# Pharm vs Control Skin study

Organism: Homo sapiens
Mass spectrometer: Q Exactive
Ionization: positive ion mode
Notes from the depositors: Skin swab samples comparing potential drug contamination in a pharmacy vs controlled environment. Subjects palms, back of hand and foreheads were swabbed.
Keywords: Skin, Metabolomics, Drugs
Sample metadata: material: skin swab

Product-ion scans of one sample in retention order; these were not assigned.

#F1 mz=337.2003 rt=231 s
337.198/100%
99.044/12%
125.096/12%
109.065/12%
107.086/11%
85.065/9%
149.096/9%
81.070/8%
93.070/8%
123.080/8%
125.060/7%
121.101/7%
139.076/7%
95.086/7%
111.081/7%
153.091/7%
145.101/7%
167.106/6%
119.086/6%
71.049/6%
135.080/6%
69.034/6%
131.085/6%
147.118/6%
183.102/5%
151.112/5%
151.075/5%
95.049/5%
127.112/5%
165.091/5%
203.070/5%
105.070/5%
155.107/5%
137.059/5%
55.055/4%
157.102/4%

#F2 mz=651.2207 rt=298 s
337.104/100%
167.122/8%
234.732/8%
503.929/7%
